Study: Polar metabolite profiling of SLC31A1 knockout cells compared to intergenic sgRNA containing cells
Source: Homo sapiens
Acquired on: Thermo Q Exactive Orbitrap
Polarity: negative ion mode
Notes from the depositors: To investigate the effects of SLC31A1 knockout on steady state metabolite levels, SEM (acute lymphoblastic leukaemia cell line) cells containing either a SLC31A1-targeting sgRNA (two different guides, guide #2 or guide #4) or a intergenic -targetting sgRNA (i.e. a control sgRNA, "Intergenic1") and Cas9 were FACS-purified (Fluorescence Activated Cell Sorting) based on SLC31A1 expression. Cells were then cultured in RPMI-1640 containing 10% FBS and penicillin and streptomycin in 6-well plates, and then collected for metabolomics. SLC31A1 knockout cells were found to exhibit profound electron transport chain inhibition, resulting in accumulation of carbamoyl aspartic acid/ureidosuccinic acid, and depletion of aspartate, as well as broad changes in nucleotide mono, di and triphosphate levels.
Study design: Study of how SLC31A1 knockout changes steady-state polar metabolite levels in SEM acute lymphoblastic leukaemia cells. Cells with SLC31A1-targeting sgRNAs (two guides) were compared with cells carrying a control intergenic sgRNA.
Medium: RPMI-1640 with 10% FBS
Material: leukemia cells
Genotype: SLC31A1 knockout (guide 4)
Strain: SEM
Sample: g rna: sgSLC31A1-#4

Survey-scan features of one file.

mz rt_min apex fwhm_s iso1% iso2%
303.072 6.95 1.1e6 11 17 49
261.042 6.95 1.1e6 9 - -
290.057 6.95 1.0e6 7 - -
347.062 6.95 9.8e5 13 26 84
377.072 6.95 9.3e5 20 36 -
364.057 6.95 7.7e5 6 - -
292.011 6.95 7.3e5 8 - -
183.030 6.95 6.5e5 17 - -
333.083 6.95 6.2e5 16 - -
139.040 6.95 5.7e5 13 - -
83.014 6.95 5.3e5 12 - -
232.046 6.95 4.6e5 10 - -
276.072 6.95 4.4e5 10 - -
153.992 6.95 4.3e5 9 - -
300.073 6.95 4.3e5 11 - -
243.051 6.95 4.1e5 16 - -
245.067 6.95 3.9e5 15 - -
279.072 6.95 3.9e5 10 - -
202.072 6.95 3.8e5 11 - -
286.057 6.95 3.7e5 15 - -
73.029 6.95 3.6e5 18 - -
197.977 6.95 3.5e5 20 - -
449.074 6.95 3.4e5 11 - -
379.088 6.95 3.3e5 14 - -
389.053 6.95 3.0e5 14 - -
607.096 6.95 3.0e5 7 - -
451.090 6.95 2.9e5 14 - -
347.079 6.95 2.9e5 5 - -
387.057 6.95 2.9e5 41 - -
233.067 6.95 2.9e5 11 - -
154.996 6.95 2.7e5 15 - -
284.078 6.95 2.6e5 7 - -
341.052 6.95 2.5e5 24 - -
387.076 6.95 2.4e5 10 - -
103.040 6.95 2.4e5 8 - -
283.046 6.95 2.4e5 48 - -
169.051 6.95 2.1e5 31 - -
136.040 6.95 2.0e5 75 - -
731.038 6.95 2.0e5 8 - -
255.062 6.95 2.0e5 6 - -
387.093 6.95 1.9e5 13 - -
477.069 6.95 1.8e5 8 - -
260.077 6.95 1.8e5 14 - -
314.052 6.95 1.7e5 12 - -
275.077 6.95 1.7e5 14 - -
321.064 6.97 2.0e6 7 11 -
87.009 6.97 2.0e6 9 - -
465.069 6.97 1.9e6 8 16 -
331.067 6.97 1.9e6 15 - -
329.052 6.97 1.4e6 13 16 -
391.069 6.97 1.3e6 9 15 -
259.046 6.97 1.2e6 11 - -
286.919 6.97 1.1e6 131 - -
150.002 6.97 1.0e6 8 - -
108.045 6.97 9.2e5 8 - -
197.031 6.97 7.9e5 7 - -
361.078 6.97 7.6e5 16 - -
221.067 6.97 7.5e5 9 - -
167.005 6.97 6.8e5 9 - -
203.056 6.97 6.4e5 9 - -
421.079 6.97 6.0e5 10 - -
214.036 6.97 5.2e5 11 - -
464.073 6.97 5.2e5 8 - -
315.072 6.97 5.2e5 10 - -
316.068 6.97 4.3e5 9 - -
126.020 6.97 3.9e5 9 - -
218.067 6.97 3.9e5 11 - -
407.064 6.97 3.8e5 10 - -
141.031 6.97 3.7e5 7 - -
116.035 6.97 3.6e5 11 - -
403.069 6.97 3.6e5 14 - -
270.062 6.97 3.4e5 14 - -
183.041 6.97 3.2e5 8 - -
123.015 6.97 3.2e5 7 - -
304.068 6.97 3.0e5 33 - -
363.074 6.97 3.0e5 10 - -
332.062 6.97 2.6e5 17 - -
216.051 6.97 2.4e5 53 - -
240.051 6.97 2.4e5 18 - -
201.982 6.97 2.2e5 18 - -
144.030 6.97 2.2e5 8 - -
503.084 6.97 2.1e5 10 - -
285.025 6.97 2.1e5 9 - -
401.073 6.97 2.0e5 15 - -
298.057 6.97 2.0e5 14 - -
208.025 6.97 2.0e5 5 - -
334.058 6.97 1.9e5 10 - -
360.094 6.97 1.8e5 14 - -
160.062 6.97 1.8e5 14 - -
181.062 6.97 1.8e5 23 - -
328.068 6.97 1.7e5 43 - -
291.036 6.99 1.7e6 11 11 -
171.030 6.99 1.6e6 10 - -
247.063 6.99 1.6e6 8 - -
277.056 6.99 1.2e6 43 - -
245.030 6.99 9.1e5 13 - -
395.063 6.99 8.3e5 7 - -
335.079 6.99 8.0e5 7 - -
463.089 6.99 7.7e5 8 - -
389.073 6.99 6.5e5 14 - -
217.052 6.99 5.8e5 6 - -
320.068 6.99 4.8e5 8 - -
479.085 6.99 4.6e5 11 - -
333.046 6.99 4.5e5 15 - -
390.073 6.99 4.3e5 7 - -
127.040 6.99 4.2e5 10 - -
262.057 6.99 4.0e5 8 - -
114.019 6.99 3.2e5 11 - -
246.062 6.99 3.2e5 26 - -
151.040 6.99 3.2e5 13 - -
246.067 6.99 3.1e5 6 - -
108.004 6.99 3.0e5 11 - -
241.035 6.99 3.0e5 13 - -
166.051 6.99 3.0e5 11 - -
373.078 6.99 2.9e5 10 - -
220.083 6.99 2.9e5 10 - -
268.046 6.99 2.9e5 20 - -
302.052 6.99 2.8e5 11 - -
212.056 6.99 2.7e5 15 - -
125.036 6.99 2.7e5 9 - -
327.036 6.99 2.6e5 8 - -
311.041 6.99 2.5e5 14 - -
96.993 6.99 2.4e5 12 - -
219.015 6.99 2.3e5 8 - -
260.041 6.99 2.3e5 8 - -
225.040 6.99 2.2e5 20 - -
491.085 6.99 2.2e5 5 - -
315.053 6.99 2.1e5 7 - -
358.078 6.99 2.1e5 15 - -
315.036 6.99 2.1e5 13 - -
157.014 6.99 2.0e5 13 - -
521.095 6.99 2.0e5 5 - -
292.067 6.99 2.0e5 37 - -
415.088 6.99 2.0e5 14 - -
285.062 6.99 2.0e5 10 - -
493.100 6.99 2.0e5 7 - -
478.088 6.99 1.9e5 7 - -
199.035 6.99 1.8e5 5 - -
342.083 6.99 1.8e5 8 - -
139.999 7.01 2.4e6 8 - -
235.046 7.01 1.7e6 13 - -
409.079 7.01 8.0e5 8 - -
169.014 7.01 5.5e5 26 - -
142.999 7.01 4.7e5 8 - -
537.090 7.01 4.7e5 8 - -
433.079 7.01 4.4e5 11 - -
187.042 7.01 4.1e5 6 - -
495.079 7.01 4.0e5 14 - -
256.046 7.01 3.6e5 13 - -
419.083 7.01 3.6e5 85 - -
393.085 7.01 2.9e5 13 - -
244.046 7.01 2.7e5 14 - -
226.036 7.01 2.4e5 15 - -
200.104 7.01 2.1e5 13 - -
137.036 7.01 2.1e5 48 - -
89.047 7.01 1.9e5 7 - -
303.974 7.01 1.6e5 14 - -
233.030 7.03 2.2e6 10 8 -
127.004 7.03 1.9e6 9 - -
168.030 7.03 5.5e5 11 - -
220.046 7.03 4.7e5 9 - -
439.036 7.03 4.0e5 10 - -
89.027 7.03 3.6e5 5 - -
89.027 7.03 3.1e5 5 - -
289.037 7.03 3.1e5 12 - -
332.071 7.03 2.6e5 13 - -
517.013 7.03 2.5e5 10 - -
381.970 7.03 2.5e5 12 - -
272.041 7.03 2.2e5 7 - -
393.067 7.03 2.1e5 35 - -
445.099 7.03 1.8e5 10 - -
629.123 7.03 1.7e5 10 - -
151.051 7.03 1.7e5 48 - -
289.056 7.05 2.3e6 15 - -
237.062 7.05 1.2e6 13 - -
156.030 7.05 7.0e5 10 - -
139.004 7.05 4.7e5 10 - -
95.014 7.05 4.2e5 10 - -
520.959 7.05 3.8e5 6 - -
357.047 7.05 3.2e5 11 - -
158.046 7.05 2.6e5 21 - -
407.083 7.05 2.4e5 18 - -
381.085 7.05 2.3e5 18 - -
173.046 7.05 2.2e5 11 - -
204.051 7.07 1.5e6 10 - -
203.037 7.07 9.4e5 7 - -
102.020 7.07 5.1e5 10 - -
437.074 7.07 3.7e5 15 - -
261.025 7.07 3.1e5 14 - -
323.041 7.07 2.0e5 12 - -
111.045 7.07 1.9e5 21 - -
281.030 7.07 1.6e5 6 - -
173.026 7.08 1.3e6 7 - -
174.041 7.08 1.0e6 13 - -
198.041 7.08 8.7e5 14 - -
277.037 7.08 7.1e5 14 - -
394.944 7.08 5.3e5 5 - -
587.111 7.08 4.6e5 10 - -
301.038 7.08 4.4e5 6 - -
231.062 7.08 3.8e5 12 - -
172.030 7.08 3.7e5 5 - -
191.056 7.08 3.5e5 17 - -
140.035 7.08 3.4e5 50 - -
246.030 7.08 3.0e5 8 - -
361.041 7.08 2.8e5 9 - -
598.993 7.08 2.1e5 10 - -
509.096 7.08 2.0e5 13 - -
188.056 7.08 1.8e5 21 - -
249.061 7.10 1.1e6 17 14 -
247.027 7.10 9.4e5 14 - -
593.959 7.10 9.3e5 18 30 18
419.064 7.10 6.6e5 15 - -
557.986 7.10 2.9e5 13 - -
418.067 7.10 1.8e5 13 - -
377.053 7.12 1.5e6 10 - -
203.020 7.12 1.5e6 13 10 -
387.038 7.12 5.0e5 7 - -
113.036 7.12 5.0e5 12 - -
463.053 7.14 1.9e6 12 20 -
363.038 7.14 1.4e6 14 - -
132.030 7.14 5.6e5 9 - -
376.058 7.14 4.6e5 8 - -
101.005 7.14 4.5e5 9 - -
462.057 7.14 4.5e5 10 - -
554.984 7.14 4.5e5 7 - -
232.054 7.14 4.2e5 12 - -
115.004 7.14 4.1e5 28 - -
431.064 7.14 3.4e5 14 - -
304.048 7.14 2.8e5 13 - -
154.051 7.14 2.6e5 25 - -
134.046 7.14 2.2e5 14 - -
137.104 7.14 2.0e5 38 - -
308.990 7.14 1.9e5 38 - -
72.993 7.16 1.4e6 9 - -
556.982 7.16 1.2e6 14 - -
116.072 7.16 9.4e5 13 - -
244.014 7.16 7.1e5 10 - -
157.025 7.16 5.5e5 10 - -
161.002 7.16 3.0e5 8 - -
192.981 7.16 2.5e5 6 - -
410.960 7.16 1.8e5 32 - -
276.053 7.18 9.7e5 8 - -
401.053 7.18 4.6e5 9 - -
355.052 7.18 2.7e5 10 - -
122.085 7.20 1.5e6 12 - -
189.041 7.20 1.2e6 13 - -
361.058 7.20 1.1e6 10 - -
135.056 7.20 4.8e5 37 - -
121.041 7.20 3.8e5 12 - -
393.095 7.20 3.6e5 7 - -
123.056 7.20 3.2e5 37 - -
442.959 7.20 3.1e5 8 - -
394.080 7.20 2.7e5 9 - -
494.096 7.20 2.3e5 13 - -
364.041 7.20 2.2e5 12 - -
504.067 7.20 2.2e5 10 - -
439.073 7.20 2.1e5 13 - -
417.048 7.20 2.1e5 13 - -
477.069 7.20 1.9e5 21 - -
405.048 7.20 1.7e5 10 - -
126.905 7.22 1.8e6 10 - -
354.068 7.22 1.2e6 9 - -
333.027 7.22 9.9e5 14 - -
349.059 7.22 8.8e5 15 - -
505.064 7.22 6.6e5 14 - -
387.821 7.22 6.4e5 12 - -
409.062 7.22 5.3e5 10 - -
347.043 7.22 4.3e5 10 - -
397.099 7.22 3.1e5 15 - -
215.838 7.22 3.0e5 9 - -
389.819 7.22 2.9e5 12 - -
197.046 7.22 2.9e5 9 - -
336.074 7.22 2.9e5 10 - -
332.031 7.22 2.8e5 15 - -
348.063 7.22 2.4e5 15 - -
94.030 7.22 1.8e5 15 - -
200.037 7.22 1.7e5 7 - -
394.754 7.22 1.6e5 7 - -
270.073 7.24 9.7e5 10 - -
144.030 7.24 8.0e5 9 - -
433.043 7.24 7.6e5 14 - -
240.063 7.24 4.1e5 8 - -
441.089 7.24 3.9e5 9 - -
197.977 7.24 3.2e5 15 - -
273.025 7.24 3.0e5 21 - -
304.036 7.24 2.9e5 8 - -
469.083 7.24 2.3e5 10 - -
364.069 7.24 2.2e5 18 - -
380.101 7.24 2.0e5 9 - -
365.009 7.24 1.9e5 12 - -
321.019 7.24 1.8e5 7 - -
172.062 7.24 1.7e5 22 - -
305.032 7.26 1.1e6 16 - -
161.046 7.26 5.2e5 13 - -
248.049 7.26 1.9e5 41 - -
213.052 7.26 1.7e5 21 - -
130.051 7.26 1.6e5 29 - -
131.035 7.28 1.7e6 9 - -
87.009 7.28 1.3e6 32 - -
309.083 7.28 1.2e6 16 20 -
313.020 7.28 1.1e6 13 17 -
361.022 7.28 1.0e6 8 - -
142.051 7.28 4.6e5 23 - -
149.046 7.28 4.1e5 13 - -
394.944 7.28 3.7e5 8 - -
360.026 7.28 3.7e5 7 - -
425.057 7.28 2.5e5 10 - -
357.046 7.28 2.0e5 23 - -
464.085 7.28 1.7e5 10 - -
221.067 7.30 7.4e5 12 - -
86.025 7.30 7.4e5 14 - -
160.025 7.30 3.4e5 31 - -
334.078 7.30 3.3e5 20 - -
239.020 7.30 2.7e5 23 - -
392.064 7.30 2.6e5 9 - -
99.045 7.30 2.1e5 14 - -
244.046 7.30 2.1e5 20 - -
298.057 7.30 1.9e5 21 - -
353.036 7.30 1.8e5 8 - -
395.175 7.30 1.8e5 26 - -
175.025 7.31 9.4e5 21 - -
343.067 7.31 5.5e5 14 - -
214.036 7.31 4.7e5 12 - -
112.040 7.31 4.2e5 26 - -
254.067 7.31 4.1e5 14 - -
255.051 7.31 2.2e5 39 - -
351.074 7.31 1.9e5 24 - -
160.062 7.31 1.7e5 16 - -
152.996 7.33 9.4e5 10 - -
264.044 7.33 6.3e5 14 20 -
124.040 7.33 5.9e5 26 - -
220.083 7.33 2.6e5 18 - -
493.064 7.33 2.5e5 9 - -
535.074 7.33 2.3e5 7 - -
459.905 7.33 2.3e5 21 - -
165.067 7.33 2.1e5 30 - -
371.062 7.33 2.0e5 25 - -
172.958 7.33 2.0e5 18 - -
393.048 7.33 2.0e5 9 - -
315.035 7.33 1.8e5 23 - -
586.992 7.35 4.5e5 9 25 -
335.042 7.35 4.0e5 14 - -
264.072 7.35 3.6e5 25 - -
391.033 7.35 2.8e5 8 - -
211.025 7.35 2.8e5 30 - -
383.047 7.35 2.1e5 7 - -
294.993 7.35 2.0e5 8 - -
379.069 7.35 1.9e5 18 - -
395.000 7.35 1.9e5 12 - -
393.104 7.35 1.9e5 16 - -
145.051 7.35 1.8e5 22 - -
507.080 7.35 1.7e5 13 - -
449.074 7.35 1.7e5 20 - -
251.041 7.35 1.6e5 14 - -
307.048 7.37 7.1e5 22 - -
85.029 7.37 6.0e5 15 - -
221.030 7.37 5.6e5 26 - -
391.052 7.37 4.6e5 13 - -
197.977 7.37 3.8e5 14 - -
253.035 7.37 3.3e5 17 - -
306.054 7.37 2.9e5 20 - -
372.971 7.37 2.8e5 10 - -
187.098 7.37 2.6e5 12 - -
358.078 7.37 1.9e5 25 - -
196.025 7.37 1.7e5 17 - -
263.077 7.37 1.7e5 10 - -
365.053 7.37 1.6e5 18 - -
120.070 7.39 1.2e6 12 - -
363.057 7.39 7.6e5 24 - -
460.900 7.39 6.7e5 24 - -
298.003 7.39 6.7e5 14 - -
346.078 7.39 2.6e5 18 - -
223.025 7.39 2.1e5 24 - -
403.088 7.39 2.0e5 26 - -
433.098 7.39 1.9e5 32 - -
330.083 7.39 1.8e5 18 - -
316.067 7.39 1.8e5 17 - -
242.028 7.41 1.4e6 14 18 -
458.902 7.41 1.2e6 26 - -
245.039 7.41 1.2e6 14 16 -
243.014 7.41 5.1e5 16 - -
197.996 7.41 3.9e5 45 - -
272.041 7.41 3.1e5 15 - -
200.056 7.41 3.0e5 20 - -
345.083 7.41 2.2e5 46 - -
321.047 7.41 2.2e5 24 - -
136.994 7.41 2.1e5 36 - -
232.083 7.41 1.8e5 17 - -
120.045 7.43 9.2e5 12 - -
138.056 7.43 3.8e5 10 - -
227.067 7.43 3.5e5 16 - -
108.045 7.43 2.6e5 14 - -
198.061 7.43 1.9e5 97 - -
226.036 7.43 1.9e5 20 - -
259.009 7.43 1.9e5 12 - -
228.063 7.45 5.5e5 20 - -
164.035 7.45 4.8e5 13 - -
201.052 7.45 2.1e5 21 - -
376.088 7.45 2.0e5 13 - -
199.170 7.45 1.6e5 36 - -
